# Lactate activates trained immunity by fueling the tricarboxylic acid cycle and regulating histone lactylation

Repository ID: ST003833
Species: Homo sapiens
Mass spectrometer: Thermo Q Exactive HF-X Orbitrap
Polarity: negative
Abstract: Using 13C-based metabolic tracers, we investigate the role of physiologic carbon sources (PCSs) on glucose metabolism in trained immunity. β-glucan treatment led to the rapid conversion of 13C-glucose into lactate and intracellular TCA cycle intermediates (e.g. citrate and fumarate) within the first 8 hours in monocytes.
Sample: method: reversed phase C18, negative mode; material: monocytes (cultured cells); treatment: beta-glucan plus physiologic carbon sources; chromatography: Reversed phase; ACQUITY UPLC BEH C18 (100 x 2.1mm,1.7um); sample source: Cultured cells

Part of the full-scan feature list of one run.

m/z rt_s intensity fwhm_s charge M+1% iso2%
124.0074 39 3.2e8 3 1 2 5
271.0036 39 2.4e7 3 1 4 8
249.0218 39 1.5e7 2 1 4 7
243.9659 39 7.4e6 2 1 1 3
112.9857 39 3.3e6 2 - - -
259.9398 39 2.6e6 3 - - -
125.0067 39 2.2e6 3 - - -
104.0353 39 1.6e6 3 - - -
92.9280 39 1.4e6 2 - - -
125.0044 39 9.9e5 3 - - -
131.0462 39 9.6e5 3 - - -
499.0502 39 8.9e5 2 - - -
94.9251 39 8.8e5 3 - - -
215.0327 39 8.7e5 3 - - -
390.9624 39 8.2e5 2 - - -
493.9947 39 7.1e5 2 - - -
328.9623 39 6.1e5 2 - - -
225.0614 39 5.4e5 3 - - -
293.0421 39 4.7e5 3 - - -
537.0059 39 4.6e5 2 - - -
170.9022 39 4.5e5 3 - - -
301.9244 39 4.2e5 2 - - -
106.9809 39 4.2e5 3 - - -
308.0983 39 4.1e5 2 - - -
279.0265 39 4.1e5 3 - - -
179.0561 39 4.0e5 5 - - -
108.9019 39 3.9e5 3 - - -
123.6271 39 3.8e5 2 - - -
243.0384 39 3.6e5 2 - - -
124.3895 39 3.5e5 2 - - -
110.8990 39 3.4e5 2 - - -
317.8985 39 3.1e5 2 - - -
89.0244 39 1.3e8 3 1 0 1
145.0619 39 3.1e7 2 1 5 -
286.9776 39 1.2e7 2 1 4 5
181.9661 39 7.7e6 3 - - -
126.9050 39 5.0e6 3 - - -
90.0277 39 4.2e6 2 - - -
197.9399 39 2.6e6 3 - - -
127.0513 39 2.4e6 3 1 5 -
183.9631 39 2.2e6 3 - - -
418.0000 39 1.1e6 2 - - -
433.9739 39 1.0e6 2 - - -
203.0205 39 1.0e6 3 - - -
406.9364 39 7.7e5 2 - - -
199.9370 39 6.8e5 3 - - -
558.9894 39 5.0e5 2 - - -
344.9363 39 4.1e5 2 - - -
580.9708 39 3.5e5 2 - - -
89.0244 40 1.4e8 3 1 0 1
187.0419 40 9.8e7 2 1 7 -
186.0456 40 2.5e7 2 - - -
236.0208 40 8.6e6 2 1 4 3
191.9948 40 7.5e6 3 1 3 4
256.0494 40 5.3e6 2 1 6 -
125.0107 40 4.7e6 4 - - -
251.9947 40 4.4e6 3 1 6 -
292.0581 40 2.3e6 2 - - -
146.9831 40 2.1e6 2 - - -
252.0544 40 2.0e6 3 1 8 -
257.0752 40 1.9e6 3 1 8 -
118.0510 40 1.7e6 3 - - -
308.0321 40 1.5e6 2 - - -
298.0693 40 1.5e6 3 1 12 -
131.0826 40 1.4e6 3 - - -
164.9571 40 1.1e6 6 - - -
208.9831 40 1.0e6 2 - - -
174.0884 40 8.5e5 3 - - -
273.0490 40 7.5e5 2 - - -
277.0732 40 6.5e5 3 - - -
162.9571 40 5.8e5 3 - - -
148.9801 40 5.6e5 2 - - -
216.0682 40 5.3e5 2 - - -
224.9570 40 5.0e5 2 - - -
449.9479 40 4.7e5 2 - - -
218.9942 40 3.7e5 2 - - -
285.1123 40 3.6e5 2 - - -
87.0088 40 3.5e5 4 - - -
74.0247 40 3.5e5 3 - - -
108.0125 40 3.3e5 3 - - -
265.0204 40 3.2e5 3 - - -
398.9915 40 3.0e5 2 - - -
205.0174 40 3.0e5 2 - - -
304.0081 40 2.8e5 2 - - -
201.0380 40 1.7e7 2 1 5 -
157.0119 40 6.4e6 4 1 3 -
217.0118 40 2.6e6 2 1 5 6
207.9686 40 2.5e6 6 - - -
213.0492 40 2.5e6 3 1 6 -
172.9858 40 1.9e6 3 1 5 7
102.9568 40 1.2e6 6 - - -
115.0208 40 1.1e6 2 - - -
229.0229 40 8.1e5 3 - - -
206.1032 40 7.4e5 3 - - -
230.0643 40 7.1e5 2 - - -
249.0784 40 6.2e5 3 - - -
269.0874 40 5.7e5 2 - - -
146.0823 40 5.3e5 3 - - -
139.9846 40 5.3e5 3 - - -
180.9310 40 4.7e5 7 - - -
259.9818 40 4.1e5 5 - - -
118.9308 40 4.1e5 6 - - -
104.9539 40 3.7e5 6 - - -
343.9433 40 3.3e5 6 - - -
275.9558 40 3.1e5 6 - - -
216.0488 40 3.0e5 2 - - -
88.0404 41 1.5e7 2 1 8 1
146.0460 41 1.3e6 4 - - -
130.0622 41 2.1e7 2 1 4 -
112.9857 41 1.6e7 3 - - -
128.9596 41 7.1e6 3 - - -
128.0353 41 4.0e6 6 1 5 -
242.0756 41 3.3e6 2 1 7 -
277.0585 41 2.5e6 3 1 6 -
293.0324 41 2.3e6 3 1 7 -
247.0627 41 1.8e6 3 1 8 -
258.0494 41 1.6e6 3 1 6 -
188.0208 41 1.5e6 3 - - -
173.0091 41 1.1e6 2 - - -
203.9946 41 9.0e5 2 - - -
250.0208 41 6.9e5 3 - - -
190.0179 41 5.0e5 2 - - -
298.1129 41 4.2e5 2 - - -
314.0869 41 3.9e5 2 - - -
246.0664 41 3.3e5 3 - - -
361.0198 41 2.9e5 2 - - -
88.0404 42 3.5e7 2 1 3 -
198.0495 42 1.5e7 3 1 5 2
167.0211 42 1.0e7 2 1 5 -
189.0576 42 7.5e6 3 1 6 -
214.0235 42 6.3e6 2 1 4 6
283.1133 42 3.2e6 2 - - -
299.0873 42 2.7e6 2 1 10 -
154.0622 42 2.5e6 6 1 5 -
188.0612 42 1.9e6 3 1 5 25
103.0401 42 1.9e6 3 1 4 -
156.0279 42 9.2e5 3 - - -
266.0366 42 6.2e5 3 - - -
265.9946 42 6.1e5 2 - - -
282.0106 42 5.2e5 3 - - -
349.9981 42 5.0e5 3 - - -
180.0336 42 4.4e5 2 - - -
365.9720 42 4.2e5 3 - - -
367.0746 42 3.6e5 2 - - -
149.0456 42 3.4e5 2 - - -
310.1140 42 3.3e5 3 - - -
101.0244 42 3.2e5 5 - - -
351.1007 42 3.1e5 2 - - -
215.0535 42 3.0e5 3 1 19 78
145.0507 42 3.1e6 3 1 7 -
112.0517 42 1.5e6 5 - - -
114.0560 42 9.1e5 3 - - -
147.0663 42 9.0e5 2 - - -
222.0981 42 6.3e5 3 1 11 -
199.0376 42 3.1e5 2 - - -
178.0180 42 3.0e5 2 - - -
213.0380 42 2.9e5 3 - - -
135.0313 43 8.3e6 2 1 10 -
96.9696 43 4.4e6 3 - - -
116.0717 43 2.2e6 4 1 5 -
184.0591 43 4.4e5 4 - - -
112.9857 43 1.9e7 2 1 2 1
88.0404 43 1.2e7 3 - - -
128.9596 43 9.0e6 4 1 2 7
111.0200 43 2.7e6 4 1 3 6
243.0619 43 8.9e5 3 1 8 -
92.0254 43 3.0e5 2 - - -
151.0262 44 2.0e7 3 1 5 -
135.0313 44 1.5e7 2 1 6 -
180.9731 44 1.0e6 5 - - -
203.0186 44 7.7e5 3 1 7 -
196.9469 44 7.3e5 5 - - -
219.0134 44 5.6e5 3 - - -
148.0439 44 5.0e5 2 1 7 -
332.9216 44 2.9e5 4 - - -
112.9857 44 2.0e7 4 1 2 1
267.0731 44 7.4e6 3 1 10 1
264.9340 44 1.1e6 5 1 4 8
180.0666 44 1.0e6 3 - - -
280.9080 44 7.6e5 5 - - -
248.9602 44 7.0e5 5 1 5 -
335.0607 44 6.0e5 3 1 13 -
145.0983 44 5.4e5 10 - - -
351.0346 44 5.1e5 3 1 12 7
348.8955 44 4.5e5 5 - - -
364.8695 44 3.3e5 4 - - -
218.9923 44 3.2e5 3 - - -
112.9857 46 1.3e7 4 - - -
89.0244 46 9.0e6 4 1 3 -
135.0313 46 7.4e6 7 - - -
88.0404 46 2.7e6 4 - - -
88.0404 47 2.3e6 4 - - -
173.1044 47 6.4e5 14 - - -
112.9857 48 8.8e6 3 - - -
89.0244 49 5.7e6 5 - - -
96.9696 49 1.2e6 3 - - -
111.0200 49 1.0e6 2 - - -
201.0380 49 7.3e5 3 - - -
194.1033 49 2.9e5 11 1 7 -
89.0244 50 5.9e6 3 - - -
